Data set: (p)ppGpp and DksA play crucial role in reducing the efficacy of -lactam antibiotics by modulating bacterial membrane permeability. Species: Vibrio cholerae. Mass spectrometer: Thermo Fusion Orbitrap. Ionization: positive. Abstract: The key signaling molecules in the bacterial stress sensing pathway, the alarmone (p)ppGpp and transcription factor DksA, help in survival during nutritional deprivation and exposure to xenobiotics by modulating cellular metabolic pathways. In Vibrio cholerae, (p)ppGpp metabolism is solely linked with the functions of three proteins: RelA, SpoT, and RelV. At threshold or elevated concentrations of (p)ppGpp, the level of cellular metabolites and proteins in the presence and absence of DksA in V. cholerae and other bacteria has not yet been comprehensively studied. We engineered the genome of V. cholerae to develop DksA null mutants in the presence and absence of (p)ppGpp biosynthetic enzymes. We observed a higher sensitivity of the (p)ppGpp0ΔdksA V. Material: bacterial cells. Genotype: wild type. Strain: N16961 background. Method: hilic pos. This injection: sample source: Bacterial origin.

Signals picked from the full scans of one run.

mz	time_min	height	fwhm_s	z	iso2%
408.7410	12.42	7.3e3	28	-	-
297.0583	12.48	6.0e3	80	-	-
146.1652	12.51	3.4e4	712	-	-
510.6767	12.51	6.9e3	21	-	-
97.0762	12.51	6.5e3	14	-	-
457.2716	12.57	7.2e3	108	-	-
175.1329	12.60	1.7e4	332	-	-
306.2428	12.60	7.1e3	222	-	-
145.0972	12.63	9.3e3	235	-	-
544.5119	12.63	7.8e3	247	-	-
536.6034	12.63	6.4e3	60	-	-
444.4049	12.66	6.6e3	130	-	-
229.1435	12.66	6.6e3	41	-	-
104.1071	12.66	6.0e3	16	-	-
584.6091	12.69	7.1e3	80	-	-
195.1228	12.72	1.6e4	20	-	-
376.7880	12.72	7.2e3	187	-	-
127.0754	12.72	6.0e3	126	-	-
277.2653	12.74	2.5e4	556	-	-
309.2466	12.74	8.2e3	602	-	-
215.1254	12.74	6.3e3	64	-	-
165.0509	12.77	3.6e4	709	-	-
158.0812	12.77	6.2e3	30	-	-
191.1040	12.77	6.1e3	14	-	-
191.1278	12.80	6.3e3	71	-	-
360.7092	12.80	6.2e3	48	-	-
332.1624	12.86	6.9e3	11	-	-
247.2268	12.89	2.4e4	751	-	-
124.0870	12.89	6.8e3	215	-	-
141.0053	12.92	6.2e3	128	-	-
106.0864	12.92	6.1e3	122	-	-
195.1228	12.95	1.3e4	18	-	-
199.1329	12.95	6.1e3	43	-	-
155.1431	12.98	1.0e4	78	-	-
180.1019	13.01	7.5e3	20	-	-
289.7772	13.04	6.0e3	45	-	-
176.0932	13.07	9.7e3	142	-	-
141.0659	13.07	6.8e3	215	-	-
79.0544	13.07	6.2e3	20	-	-
276.8316	13.10	1.1e4	492	-	-
